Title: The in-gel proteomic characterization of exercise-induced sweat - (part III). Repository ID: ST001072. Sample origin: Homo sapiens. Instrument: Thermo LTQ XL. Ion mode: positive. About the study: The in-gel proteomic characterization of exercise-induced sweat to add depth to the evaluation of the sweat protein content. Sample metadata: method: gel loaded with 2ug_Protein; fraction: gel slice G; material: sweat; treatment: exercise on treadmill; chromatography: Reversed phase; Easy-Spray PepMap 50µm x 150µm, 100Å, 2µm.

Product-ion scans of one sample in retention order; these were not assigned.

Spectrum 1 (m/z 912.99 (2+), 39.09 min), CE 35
strong (>30%): 1046.50 895.51 894.63 893.93 785.58 777.51
medium (5-30%): 1377.52 1376.50 1047.41 890.38 813.62 778.54 767.44 739.64 690.44 654.34 447.36 397.21

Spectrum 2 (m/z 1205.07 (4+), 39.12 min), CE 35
strong (>30%): 1563.01 1562.22 1536.73 1535.86 1463.02 1444.05 1443.29 1409.87 1405.95 1404.97 1332.58 1308.80 1186.94 1147.59
medium (5-30%): 1519.38 1454.30 1171.85 1112.07

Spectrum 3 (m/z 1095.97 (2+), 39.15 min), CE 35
strong (>30%): 1444.65 1443.73 1428.68 1427.74 1296.68 1281.74 1280.69 1182.60 1166.70 1078.57 1077.58 808.50 695.56
medium (5-30%): 1655.98 1297.70 994.74 923.48 711.45

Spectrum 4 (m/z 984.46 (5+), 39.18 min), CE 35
strong (>30%): 1242.89 1080.34 932.44
medium (5-30%): 1242.29 1236.89 1198.77 1197.52 1193.64 1113.43 1013.70 967.85 962.82 935.75 931.74 928.24 927.38 911.36 813.78

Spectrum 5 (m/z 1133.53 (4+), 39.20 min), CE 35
strong (>30%): 1670.59 1669.73 1440.63 1348.33 1314.54 1113.64
medium (5-30%): 1426.07 1237.47 1213.71 1175.88 1115.58 1111.21 1105.59 1101.21 1080.63 1076.34 1071.60 1061.62

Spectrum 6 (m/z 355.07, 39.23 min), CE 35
strong (>30%): 266.99
medium (5-30%): 336.96 284.95
weak (<5%): 339.12

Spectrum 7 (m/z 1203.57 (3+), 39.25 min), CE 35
strong (>30%): 1611.56 1562.51 1561.69 1553.57 1461.81 1404.64 1361.30 1186.00 1171.50 1170.86 1111.57 1106.02
medium (5-30%): 1675.89 1666.61 1518.20 1462.71 1186.73 1172.36

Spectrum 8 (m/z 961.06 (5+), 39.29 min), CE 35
strong (>30%): 1204.07
medium (5-30%): 1594.80 1304.23 1148.37 1144.05 903.26
weak (<5%): 1237.25 1205.12 1176.65 1171.76 1076.44 1041.46 942.91 938.23 911.29 746.41 685.30 653.68

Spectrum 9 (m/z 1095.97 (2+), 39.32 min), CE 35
strong (>30%): 1656.91 1443.78 1428.83 1427.78 1297.91 1280.68 1182.62 1166.69 1078.62 1077.67 1064.46 808.62 695.39
medium (5-30%): 1444.68 1296.65 1281.66 994.58 711.45

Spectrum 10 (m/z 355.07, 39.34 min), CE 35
strong (>30%): 266.96
medium (5-30%): 337.13 285.08
weak (<5%): 339.23 284.46

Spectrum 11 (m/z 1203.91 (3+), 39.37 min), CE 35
strong (>30%): 1611.33 1562.13 1553.18 1518.18 1462.26 1461.53 1404.57 1186.82 1186.07 1171.59 1170.89 1111.43
medium (5-30%): 1612.20 1453.64 1361.08 1169.19 1132.36 1112.06

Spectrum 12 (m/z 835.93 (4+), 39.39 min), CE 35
strong (>30%): 1291.05 1009.38 1008.73 822.70 822.09 817.46 802.90 779.99 765.29 759.75 758.61
medium (5-30%): 951.14 932.64 855.23 820.18 803.64 797.18 780.81
